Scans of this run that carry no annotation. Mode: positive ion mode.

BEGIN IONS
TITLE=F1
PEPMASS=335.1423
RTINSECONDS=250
112.9923 48
121.0288 42
132.0735 60
133.0750 65
149.0145 85
150.0264 44
163.0327 101
164.0400 658
165.0481 999
166.0522 122
167.0448 75
174.0538 131
259.0447 50
261.1213 51
277.1246 55
290.1244 108
317.1305 146
335.1408 340
END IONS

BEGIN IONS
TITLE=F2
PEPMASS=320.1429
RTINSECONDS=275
133.0745 69
179.0265 122
260.1183 999
261.1217 245
262.1261 49
274.1287 69
320.1390 602
END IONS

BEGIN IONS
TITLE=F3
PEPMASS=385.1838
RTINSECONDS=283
121.0625 42
123.0409 52
123.0807 63
145.0667 118
145.1024 57
149.0930 61
159.0800 45
165.0491 999
166.0528 96
167.0455 57
173.0962 258
201.1261 356
202.1366 68
END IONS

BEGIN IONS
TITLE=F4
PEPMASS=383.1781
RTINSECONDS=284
84.9597 19
134.0764 15
135.0792 29
145.0640 91
145.1024 26
146.0695 26
149.0615 29
158.0728 30
158.0950 19
164.0720 19
165.0479 999
166.0512 110
167.0423 27
173.0970 138
175.1107 16
177.0851 21
181.0879 38
201.1246 252
202.1282 26
237.1084 16
255.1242 16
END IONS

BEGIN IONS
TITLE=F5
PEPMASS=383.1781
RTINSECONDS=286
117.0710 38
121.0648 41
123.0418 58
135.0831 56
136.0850 31
145.0650 68
158.0738 37
163.0353 42
165.0485 999
166.0522 68
167.0413 42
173.0975 195
174.1048 38
179.0678 66
193.1270 32
201.1278 284
202.1315 42
255.1170 37
END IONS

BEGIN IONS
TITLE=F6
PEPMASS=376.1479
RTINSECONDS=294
154.0666 49
156.0860 46
163.0306 134
165.0475 246
171.1048 41
182.0592 999
183.0589 43
184.0764 124
185.0810 265
186.0905 148
212.1031 43
213.1140 79
214.0856 254
214.1221 385
215.0408 55
215.0883 52
215.1247 64
216.0489 122
244.0817 79
314.1317 45
315.1384 48
342.1530 41
376.1492 467
END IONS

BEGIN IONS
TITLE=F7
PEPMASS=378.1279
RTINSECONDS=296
133.0773 49
154.0652 97
156.0792 103
165.0476 315
172.0782 44
182.0594 999
183.0625 136
185.0843 112
213.1159 100
214.0344 72
214.0864 326
214.1220 123
215.0864 42
216.0487 71
240.9493 36
376.1488 179
END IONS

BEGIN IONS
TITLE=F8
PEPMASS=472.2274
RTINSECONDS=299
123.0800 40
136.1105 51
162.0922 178
165.0501 169
166.0850 41
175.0346 53
179.0253 52
179.1060 40
180.1012 894
181.1066 231
194.0769 39
194.1148 60
195.1206 38
212.0768 38
222.1496 49
244.1720 69
272.1624 41
308.1835 435
309.1891 176
322.1472 38
436.2031 194
437.2082 54
454.2172 246
455.2199 124
456.2198 64
472.2251 999
END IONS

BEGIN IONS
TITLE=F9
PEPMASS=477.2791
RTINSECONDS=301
117.0699 50
165.0487 999
166.0491 65
250.1786 247
251.1819 111
END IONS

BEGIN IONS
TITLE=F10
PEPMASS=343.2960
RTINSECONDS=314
83.0861 44
109.1030 44
110.1051 38
121.0626 49
125.0968 47
149.0974 51
165.0481 59
177.0901 38
183.1741 155
189.1614 41
240.2305 999
241.2355 192
END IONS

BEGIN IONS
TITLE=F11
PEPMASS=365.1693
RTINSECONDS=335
121.0641 33
121.1012 41
133.0792 38
145.0643 93
153.0600 34
165.0478 999
166.0508 117
173.0947 108
201.1281 318
202.1303 34
203.0568 35
END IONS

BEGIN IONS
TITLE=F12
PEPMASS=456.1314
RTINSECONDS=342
118.0659 38
130.0651 31
133.0758 25
160.0217 109
161.0274 18
161.0467 28
163.0323 34
165.0481 163
166.0516 13
167.0424 13
175.0328 99
176.0384 19
259.1107 233
260.1146 50
292.0903 999
293.0931 216
294.0877 59
END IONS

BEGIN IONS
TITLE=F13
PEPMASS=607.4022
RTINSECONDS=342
237.1119 53
437.1934 45
607.4050 999
END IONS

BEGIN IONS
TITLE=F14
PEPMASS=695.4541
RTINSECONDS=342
119.0874 63
437.1932 216
438.2079 52
695.4561 999
END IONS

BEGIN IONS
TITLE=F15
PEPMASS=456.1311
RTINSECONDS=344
118.0656 45
129.0570 11
130.0638 25
133.0755 28
160.0210 95
161.0255 23
161.0466 31
163.0335 37
164.0381 10
165.0485 141
166.0516 11
175.0327 99
259.1094 197
260.1154 43
292.0904 999
293.0924 215
294.0897 52
END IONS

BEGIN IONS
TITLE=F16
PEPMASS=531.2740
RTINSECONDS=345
91.0551 26
107.0860 16
111.0443 24
117.0699 10
119.0856 999
120.0890 105
129.0550 19
133.0650 149
134.0685 12
135.0811 49
157.1015 12
263.1276 94
264.1299 16
END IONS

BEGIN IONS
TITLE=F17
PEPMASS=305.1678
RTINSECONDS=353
81.0709 16
85.0662 10
95.0855 10
106.0654 14
107.0747 27
131.0585 12
132.0701 22
133.0764 15
150.0244 10
163.0333 64
164.0396 834
164.8840 10
165.0478 999
166.0487 69
167.0437 55
171.0353 10
305.1690 381
END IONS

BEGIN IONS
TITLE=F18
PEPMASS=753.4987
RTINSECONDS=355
137.0568 35
243.0536 29
285.0899 34
339.1800 47
437.1935 657
438.1999 220
439.1990 53
751.4587 30
753.4960 999
END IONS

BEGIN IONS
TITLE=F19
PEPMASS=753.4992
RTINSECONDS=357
239.0906 33
281.1449 35
283.1191 27
437.1950 427
438.1989 116
750.4072 27
753.4995 999
END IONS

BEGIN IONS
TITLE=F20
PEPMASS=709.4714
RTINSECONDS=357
295.1518 37
437.1997 195
438.1980 71
709.4732 999
END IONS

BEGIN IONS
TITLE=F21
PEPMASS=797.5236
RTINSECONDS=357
97.0643 47
279.1620 54
437.1948 498
438.1965 180
797.5215 999
END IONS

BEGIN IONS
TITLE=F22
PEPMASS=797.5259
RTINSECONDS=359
255.1234 65
307.1574 45
385.1829 60
437.1950 154
797.5272 999
END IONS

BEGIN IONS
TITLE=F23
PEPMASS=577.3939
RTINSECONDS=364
107.0872 34
217.0816 32
253.0724 33
269.0685 32
575.3087 43
577.3933 999
END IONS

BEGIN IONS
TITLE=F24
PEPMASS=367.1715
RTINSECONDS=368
121.1013 63
133.0712 39
145.0658 103
158.0750 59
163.0672 44
165.0485 999
166.0543 140
167.0489 73
173.0956 106
201.1276 248
237.1088 60
265.1404 46
307.1471 38
309.1302 41
313.1341 50
343.1743 44
END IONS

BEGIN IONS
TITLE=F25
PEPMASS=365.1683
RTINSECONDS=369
132.0670 22
144.0571 47
145.0640 75
165.0480 999
166.0490 75
167.0441 46
169.0886 34
173.0941 147
174.0973 52
175.0249 20
179.0701 23
201.1272 243
202.1308 57
237.1090 31
243.0649 18
END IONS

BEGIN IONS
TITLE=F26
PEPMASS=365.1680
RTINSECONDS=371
51.0015 25
107.0748 18
132.0667 19
145.0642 82
158.0736 30
165.0483 999
166.0517 94
167.0430 63
173.0951 149
174.0987 35
183.0937 24
201.1281 270
202.1296 52
235.1018 20
237.1095 20
END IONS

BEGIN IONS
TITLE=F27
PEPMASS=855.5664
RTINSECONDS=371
237.1090 35
295.1549 30
855.5668 999
END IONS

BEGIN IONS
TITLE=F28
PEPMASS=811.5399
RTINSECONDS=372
101.0609 25
811.5403 999
END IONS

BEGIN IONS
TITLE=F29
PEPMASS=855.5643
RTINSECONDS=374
855.5635 999
END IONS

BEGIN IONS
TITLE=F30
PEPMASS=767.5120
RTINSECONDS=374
137.0954 17
181.0836 23
767.5147 999
END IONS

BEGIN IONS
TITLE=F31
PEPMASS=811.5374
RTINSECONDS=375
137.0586 39
811.5405 999
END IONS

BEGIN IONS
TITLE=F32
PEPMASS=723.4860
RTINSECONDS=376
123.0440 25
437.1955 24
438.1918 19
723.4856 999
END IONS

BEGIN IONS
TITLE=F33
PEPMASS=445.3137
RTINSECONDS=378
165.0484 133
193.0863 22
445.3151 999
END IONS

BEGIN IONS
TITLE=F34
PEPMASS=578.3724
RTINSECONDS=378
577.3931 999
578.3680 927
578.8656 420
END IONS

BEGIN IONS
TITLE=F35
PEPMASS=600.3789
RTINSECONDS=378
111.0815 50
177.1123 75
179.0721 53
179.1049 88
181.0816 52
295.1496 63
597.8676 62
600.3781 999
END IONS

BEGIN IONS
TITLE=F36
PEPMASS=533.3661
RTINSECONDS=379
89.0632 18
123.0838 18
133.0867 20
139.0784 17
165.0469 21
502.3051 21
531.3214 46
531.8386 22
533.3660 999
END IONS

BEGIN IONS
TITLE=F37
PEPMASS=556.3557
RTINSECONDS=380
123.0811 48
133.0844 79
137.0585 44
179.0709 41
205.0725 34
219.1366 49
295.1545 42
369.1413 34
556.3491 999
END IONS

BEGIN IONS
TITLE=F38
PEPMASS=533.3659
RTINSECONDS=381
123.0444 20
373.2198 18
531.3192 21
533.3654 999
END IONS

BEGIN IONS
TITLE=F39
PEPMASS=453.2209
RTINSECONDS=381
95.0847 19
123.0421 27
131.0027 20
165.0477 22
175.1483 21
179.1024 26
209.0781 30
275.1609 45
337.1332 28
365.1377 62
366.1405 23
393.1981 69
394.2057 20
397.1440 19
405.1667 20
421.1948 999
422.1992 202
423.1974 99
424.2108 22
453.2207 226
END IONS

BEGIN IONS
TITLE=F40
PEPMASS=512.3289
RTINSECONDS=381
89.0600 50
124.0851 41
133.0877 50
135.0792 48
151.0723 54
165.0515 41
179.0251 103
189.0437 41
237.1100 59
347.1901 37
509.3126 44
509.8203 41
510.8216 38
512.3250 999
END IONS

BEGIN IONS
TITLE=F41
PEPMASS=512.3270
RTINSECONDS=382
89.0621 65
121.0648 41
123.0404 77
133.0815 36
177.0127 37
179.0250 44
197.0397 63
209.0739 33
509.3115 37
509.8173 47
512.3250 999
END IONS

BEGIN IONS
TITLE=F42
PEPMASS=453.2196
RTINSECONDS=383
163.0294 44
190.0484 40
206.0444 48
223.0898 40
365.1306 92
369.1417 50
393.2032 89
397.1562 50
405.1603 83
421.1938 999
422.1954 244
423.1903 135
453.2207 258
END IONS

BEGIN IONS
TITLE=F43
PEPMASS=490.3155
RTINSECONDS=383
133.0851 50
157.0188 83
179.0272 92
209.0822 50
490.3098 999
END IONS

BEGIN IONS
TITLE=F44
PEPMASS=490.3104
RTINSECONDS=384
123.0483 52
133.0838 54
165.0477 50
179.0272 94
197.0377 51
209.0771 56
437.1883 52
487.3107 52
490.3116 999
END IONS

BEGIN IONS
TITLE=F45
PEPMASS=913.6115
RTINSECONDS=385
181.0819 36
913.6085 999
END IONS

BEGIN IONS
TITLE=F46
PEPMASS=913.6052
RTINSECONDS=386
913.6071 999
END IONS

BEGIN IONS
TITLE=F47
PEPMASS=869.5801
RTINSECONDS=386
116.9187 36
123.0398 34
179.0707 29
237.1118 31
869.5817 999
END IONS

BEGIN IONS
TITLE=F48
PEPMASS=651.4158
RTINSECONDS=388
123.0435 48
145.1019 34
209.0757 34
308.9642 31
323.1416 34
407.1819 33
651.4104 999
END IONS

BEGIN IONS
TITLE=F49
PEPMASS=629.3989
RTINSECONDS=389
89.0593 24
97.0669 27
123.0453 55
123.0795 27
195.1005 23
197.0790 22
251.0198 24
271.1184 24
311.1432 26
353.1609 29
629.3977 999
END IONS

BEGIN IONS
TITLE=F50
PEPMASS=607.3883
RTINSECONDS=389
89.0610 50
604.3691 36
605.4078 33
607.3839 999
END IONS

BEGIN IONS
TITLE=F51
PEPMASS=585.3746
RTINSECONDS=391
89.0622 51
133.0860 26
147.1011 21
177.1111 27
268.0865 27
353.2066 20
585.3713 999
END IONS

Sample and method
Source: Ceratotherium simum simum
Instrument: maXis
Preparation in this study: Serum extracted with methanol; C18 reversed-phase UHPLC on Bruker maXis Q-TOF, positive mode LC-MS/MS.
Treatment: undigested
Material: serum
Extract: methanol
Title: SD Zoo - Rhino serum - 2020
